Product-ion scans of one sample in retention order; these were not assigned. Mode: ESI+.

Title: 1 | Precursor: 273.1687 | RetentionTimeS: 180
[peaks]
- 89.057,23%
- 133.078,16%
- 147.111,23%
- 183.034,24%
- 183.069,21%
- 195.101,25%
- 200.100,15%
- 211.147,28%
- 213.091,30%
- 215.143,25%
- 228.074,29%
- 232.025,36%
- 232.065,22%
- 247.004,23%
- 256.057,34%
- 257.159,18%
- 270.065,24%
- 273.170,100%

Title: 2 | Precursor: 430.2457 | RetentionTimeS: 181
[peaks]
- 115.036,5%
- 123.117,14%
- 124.044,3%
- 124.119,3%
- 155.068,3%
- 156.068,3%
- 159.064,11%
- 160.065,5%
- 161.075,4%
- 174.092,3%
- 174.901,3%
- 176.091,5%
- 192.203,3%
- 208.792,3%
- 216.124,69%
- 217.125,11%
- 218.130,7%
- 242.136,4%
- 291.160,3%
- 335.189,3%
- 409.189,4%
- 430.243,100%

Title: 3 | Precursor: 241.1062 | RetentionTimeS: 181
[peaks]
- 97.099,22%
- 125.000,22%
- 137.103,17%
- 153.086,19%
- 157.153,10%
- 176.052,22%
- 177.019,13%
- 179.004,13%
- 179.153,10%
- 181.043,18%
- 195.048,16%
- 197.115,11%
- 200.970,16%
- 201.060,22%
- 205.207,31%
- 216.946,19%
- 225.077,17%
- 238.164,9%
- 241.104,100%

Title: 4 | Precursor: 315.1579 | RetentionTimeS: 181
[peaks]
- 84.080,36%
- 87.051,44%
- 151.040,39%
- 153.083,36%
- 166.093,58%
- 183.074,39%
- 188.103,55%
- 197.131,34%
- 200.083,41%
- 205.099,37%
- 207.155,46%
- 219.019,39%
- 219.107,45%
- 231.054,39%
- 232.119,36%
- 254.144,37%
- 262.126,34%
- 283.153,36%
- 284.141,37%
- 293.050,35%
- 293.137,70%
- 315.155,100%

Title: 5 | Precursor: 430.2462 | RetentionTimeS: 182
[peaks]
- 84.082,2%
- 92.083,3%
- 99.047,3%
- 103.093,3%
- 115.040,4%
- 118.051,2%
- 123.116,9%
- 159.064,8%
- 163.064,3%
- 175.080,3%
- 176.091,3%
- 181.046,4%
- 216.124,100%
- 217.126,15%
- 217.167,3%
- 218.129,3%
- 242.136,6%
- 298.202,5%
- 417.104,3%
- 426.486,2%
- 428.241,3%
- 430.245,73%

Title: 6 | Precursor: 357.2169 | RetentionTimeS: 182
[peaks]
- 99.043,13%
- 123.116,18%
- 143.097,20%
- 156.105,8%
- 159.068,21%
- 170.030,8%
- 184.130,13%
- 199.182,9%
- 201.026,8%
- 202.108,22%
- 216.124,27%
- 224.067,8%
- 225.116,9%
- 236.103,9%
- 250.157,46%
- 282.020,9%
- 304.144,8%
- 324.221,10%
- 325.663,9%
- 326.155,8%
- 355.135,12%
- 357.214,100%

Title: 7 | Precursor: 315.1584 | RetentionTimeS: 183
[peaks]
- 123.119,100%
- 130.133,60%
- 147.068,49%
- 159.074,46%
- 159.116,53%
- 189.044,47%
- 189.127,49%
- 196.008,57%
- 205.105,47%
- 207.155,66%
- 210.111,52%
- 222.112,48%
- 225.098,46%
- 233.020,52%
- 240.117,55%
- 244.131,55%
- 250.105,69%
- 271.139,61%
- 277.094,61%
- 278.115,47%
- 293.146,66%
- 313.147,52%

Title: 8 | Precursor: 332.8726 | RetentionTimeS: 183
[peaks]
- 120.080,34%
- 143.095,34%
- 156.100,37%
- 186.106,34%
- 190.800,37%
- 193.004,33%
- 198.796,36%
- 203.107,39%
- 216.121,100%
- 217.122,34%
- 239.141,38%
- 253.166,34%
- 261.827,91%
- 262.170,45%
- 270.837,36%
- 289.187,36%
- 302.174,35%
- 305.154,55%
- 310.010,46%
- 311.187,33%
- 323.187,45%
- 324.229,64%

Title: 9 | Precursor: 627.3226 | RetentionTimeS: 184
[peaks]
- 135.876,9%
- 217.134,7%
- 250.156,9%
- 253.134,9%
- 297.048,8%
- 308.118,8%
- 329.083,15%
- 364.678,9%
- 374.001,8%
- 445.715,8%
- 476.703,8%
- 492.283,10%
- 498.258,8%
- 513.715,8%
- 570.313,9%
- 576.612,10%
- 616.680,9%
- 617.604,9%
- 624.374,9%
- 624.439,8%
- 625.347,11%
- 627.320,100%

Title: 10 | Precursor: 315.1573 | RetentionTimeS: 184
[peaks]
- 89.058,67%
- 112.885,45%
- 115.966,48%
- 123.117,41%
- 133.085,43%
- 136.050,43%
- 151.048,52%
- 159.059,42%
- 181.046,44%
- 183.091,52%
- 207.049,53%
- 210.114,44%
- 220.160,51%
- 244.152,52%
- 258.059,46%
- 262.130,48%
- 277.085,43%
- 293.085,50%
- 299.180,45%
- 306.083,44%
- 313.141,41%
- 315.154,100%

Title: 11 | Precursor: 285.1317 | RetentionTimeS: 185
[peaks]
- 100.108,6%
- 125.140,7%
- 151.074,7%
- 161.058,7%
- 193.067,9%
- 198.242,9%
- 199.068,6%
- 205.176,8%
- 210.174,7%
- 211.159,6%
- 214.965,7%
- 228.110,9%
- 233.112,8%
- 243.258,9%
- 244.230,7%
- 245.023,6%
- 245.089,10%
- 275.217,16%
- 276.754,7%
- 282.086,7%
- 283.146,7%
- 285.132,100%

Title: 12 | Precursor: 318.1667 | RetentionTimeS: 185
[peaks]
- 89.061,38%
- 90.058,24%
- 111.071,23%
- 133.084,49%
- 134.090,22%
- 153.091,21%
- 155.097,25%
- 161.104,27%
- 167.030,23%
- 177.115,25%
- 181.052,22%
- 216.115,20%
- 226.087,26%
- 229.093,21%
- 230.145,22%
- 248.146,23%
- 280.102,30%
- 284.067,25%
- 288.854,22%
- 293.026,20%
- 304.161,22%
- 318.164,100%

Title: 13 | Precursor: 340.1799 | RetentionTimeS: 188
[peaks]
- 102.070,3%
- 104.947,3%
- 111.057,3%
- 124.050,4%
- 161.059,3%
- 163.077,3%
- 167.076,3%
- 177.108,4%
- 185.082,3%
- 199.124,4%
- 212.090,3%
- 221.105,4%
- 233.069,3%
- 245.058,4%
- 247.173,3%
- 292.074,3%
- 305.078,3%
- 308.830,3%
- 322.012,4%
- 329.694,4%
- 338.167,6%
- 340.177,100%

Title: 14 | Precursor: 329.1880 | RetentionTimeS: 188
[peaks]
- 89.061,65%
- 113.063,35%
- 119.045,41%
- 133.086,100%
- 151.008,37%
- 157.078,33%
- 166.091,84%
- 185.071,33%
- 189.104,34%
- 210.118,33%
- 211.062,41%
- 212.058,36%
- 218.093,39%
- 254.128,37%
- 265.129,37%
- 268.036,40%
- 275.089,34%
- 276.149,42%
- 308.090,37%
- 310.095,59%
- 311.146,50%
- 322.184,39%

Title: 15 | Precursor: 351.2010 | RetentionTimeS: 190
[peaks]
- 88.043,32%
- 91.060,33%
- 121.040,31%
- 133.086,76%
- 133.104,31%
- 134.085,33%
- 144.075,86%
- 150.064,38%
- 153.091,35%
- 166.089,100%
- 167.073,31%
- 169.035,52%
- 184.069,32%
- 188.103,58%
- 189.108,36%
- 210.121,53%
- 226.117,31%
- 259.067,35%
- 278.132,32%
- 310.088,77%
- 321.110,32%
- 341.128,35%

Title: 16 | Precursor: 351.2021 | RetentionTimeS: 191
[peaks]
- 89.058,65%
- 133.085,53%
- 144.075,68%
- 159.001,34%
- 166.091,100%
- 167.071,34%
- 169.113,34%
- 188.107,53%
- 189.105,35%
- 189.138,35%
- 208.086,35%
- 210.114,60%
- 228.065,33%
- 232.127,69%
- 247.086,36%
- 276.070,52%
- 307.054,34%
- 310.087,55%
- 319.104,39%
- 329.111,36%
- 349.173,36%
- 349.200,41%

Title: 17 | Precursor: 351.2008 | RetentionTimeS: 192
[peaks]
- 86.103,48%
- 133.087,53%
- 154.044,46%
- 166.093,53%
- 167.091,47%
- 177.115,41%
- 184.080,47%
- 188.104,50%
- 203.019,46%
- 205.093,46%
- 224.999,43%
- 232.125,43%
- 237.033,43%
- 246.080,44%
- 268.088,45%
- 282.210,44%
- 288.121,52%
- 303.191,46%
- 310.088,100%
- 310.115,44%
- 319.082,62%
- 319.107,43%

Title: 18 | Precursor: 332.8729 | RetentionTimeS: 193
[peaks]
- 107.912,35%
- 123.120,63%
- 143.091,37%
- 159.063,37%
- 186.117,38%
- 189.900,34%
- 190.121,40%
- 199.133,45%
- 200.139,40%
- 214.155,38%
- 216.122,80%
- 227.048,37%
- 241.181,32%
- 250.154,37%
- 255.096,35%
- 256.146,34%
- 257.060,37%
- 261.831,100%
- 273.166,33%
- 304.217,38%
- 310.090,39%
- 332.873,60%

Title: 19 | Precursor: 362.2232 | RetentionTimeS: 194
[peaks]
- 88.967,15%
- 89.058,38%
- 102.066,17%
- 123.047,15%
- 133.087,100%
- 146.093,20%
- 155.102,17%
- 162.088,15%
- 164.112,18%
- 173.130,17%
- 177.113,32%
- 187.109,16%
- 188.106,18%
- 199.123,19%
- 217.111,15%
- 250.115,16%
- 289.202,16%
- 293.027,15%
- 303.166,22%
- 312.093,15%
- 351.200,20%
- 362.227,32%

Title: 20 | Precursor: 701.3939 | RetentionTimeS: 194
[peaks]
- 86.096,25%
- 208.155,24%
- 215.002,22%
- 261.132,26%
- 272.118,22%
- 281.075,23%
- 281.122,21%
- 377.018,22%
- 382.674,25%
- 405.195,25%
- 433.013,24%
- 435.263,26%
- 476.056,24%
- 510.690,22%
- 530.305,24%
- 627.290,25%
- 654.879,29%
- 670.525,31%
- 671.752,25%
- 697.930,26%
- 698.355,27%
- 701.389,100%

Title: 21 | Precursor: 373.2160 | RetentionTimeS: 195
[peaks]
- 89.062,100%
- 123.117,24%
- 126.054,24%
- 133.086,43%
- 144.077,58%
- 157.096,26%
- 166.089,68%
- 166.116,27%
- 177.118,24%
- 188.103,90%
- 189.114,24%
- 191.124,25%
- 193.158,37%
- 208.132,25%
- 210.122,45%
- 211.169,75%
- 211.196,23%
- 227.176,24%
- 232.130,50%
- 260.143,26%
- 276.145,24%
- 373.212,34%

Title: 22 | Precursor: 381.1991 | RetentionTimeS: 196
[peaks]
- 89.059,58%
- 111.073,43%
- 133.084,100%
- 144.077,40%
- 171.113,39%
- 173.088,47%
- 179.076,44%
- 192.109,40%
- 199.125,40%
- 205.096,48%
- 221.141,40%
- 228.071,39%
- 233.078,44%
- 258.078,40%
- 279.121,43%
- 289.057,43%
- 336.224,39%
- 338.101,42%
- 356.836,53%
- 373.213,80%
- 373.712,38%
- 379.213,100%

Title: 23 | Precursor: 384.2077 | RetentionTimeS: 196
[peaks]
- 89.063,7%
- 102.068,16%
- 133.085,11%
- 134.081,6%
- 146.095,6%
- 177.114,11%
- 182.048,6%
- 191.105,6%
- 199.124,13%
- 201.075,8%
- 221.150,9%
- 222.139,6%
- 243.150,6%
- 261.097,6%
- 271.142,8%
- 273.919,7%
- 287.177,7%
- 302.074,7%
- 365.420,7%
- 374.224,6%
- 382.216,24%
- 384.205,100%

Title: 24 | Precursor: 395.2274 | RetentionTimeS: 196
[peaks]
- 89.059,75%
- 111.042,38%
- 131.067,37%
- 133.087,92%
- 144.077,100%
- 149.099,44%
- 166.091,83%
- 171.043,34%
- 177.109,51%
- 178.082,39%
- 181.051,48%
- 188.103,39%
- 210.115,42%
- 221.132,37%
- 231.057,44%
- 309.208,43%
- 324.896,42%
- 353.209,37%
- 354.822,39%
- 362.176,39%
- 376.752,35%
- 379.909,36%

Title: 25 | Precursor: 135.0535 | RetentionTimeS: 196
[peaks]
- 79.790,80%
- 116.934,100%

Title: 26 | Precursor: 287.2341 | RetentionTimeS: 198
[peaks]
- 117.072,4%
- 127.115,13%
- 128.114,4%
- 135.124,3%
- 140.008,4%
- 156.085,3%
- 168.196,4%
- 173.895,3%
- 175.051,6%
- 175.955,3%
- 177.088,3%
- 184.170,100%
- 185.173,17%
- 186.183,5%
- 220.937,3%
- 245.070,3%
- 245.117,4%
- 246.939,3%
- 259.163,3%
- 265.085,4%
- 269.131,4%
- 287.231,15%

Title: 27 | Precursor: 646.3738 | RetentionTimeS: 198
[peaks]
- 86.098,25%
- 89.068,25%
- 181.062,46%
- 189.092,23%
- 212.065,23%
- 219.102,28%
- 249.157,26%
- 250.128,26%
- 257.140,24%
- 264.104,26%
- 359.076,26%
- 484.565,27%
- 528.045,25%
- 542.999,26%
- 569.257,26%
- 608.186,34%
- 636.048,28%
- 642.843,30%
- 643.764,29%
- 643.837,34%
- 644.338,33%
- 646.370,100%

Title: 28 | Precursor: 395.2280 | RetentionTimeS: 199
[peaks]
- 89.059,77%
- 116.047,38%
- 117.091,36%
- 127.052,34%
- 133.086,90%
- 146.090,45%
- 160.991,37%
- 177.113,100%
- 183.153,38%
- 205.131,62%
- 210.088,42%
- 210.113,64%
- 232.131,40%
- 233.154,42%
- 253.093,34%
- 309.145,38%
- 332.866,52%
- 333.691,35%
- 373.201,41%
- 384.715,51%
- 388.132,36%
- 393.171,35%

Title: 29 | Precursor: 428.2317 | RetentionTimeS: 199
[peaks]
- 86.098,7%
- 90.062,5%
- 112.048,6%
- 168.875,5%
- 199.198,6%
- 210.131,5%
- 240.086,5%
- 243.137,6%
- 245.073,6%
- 277.105,6%
- 317.120,6%
- 320.188,6%
- 364.720,5%
- 375.402,7%
- 396.214,5%
- 397.209,5%
- 408.079,5%
- 415.708,6%
- 417.173,8%
- 417.233,8%
- 426.217,8%
- 428.231,100%

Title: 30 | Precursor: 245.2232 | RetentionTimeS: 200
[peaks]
- 85.091,3%
- 103.945,3%
- 107.081,3%
- 127.118,4%
- 132.119,2%
- 136.842,3%
- 145.073,3%
- 158.069,3%
- 159.797,3%
- 178.119,3%
- 184.170,100%
- 185.174,14%
- 185.215,4%
- 198.132,3%
- 198.244,3%
- 205.132,16%
- 205.170,5%
- 212.151,3%
- 214.050,3%
- 223.174,3%
- 235.083,3%
- 245.221,61%

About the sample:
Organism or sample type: Homo sapiens
MS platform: maXis
Method: C18 reverse phase, ESI positive, maXis
Extract: ethanol-water (1:1)
Material: hand skin swab
Clinical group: healthy
Title: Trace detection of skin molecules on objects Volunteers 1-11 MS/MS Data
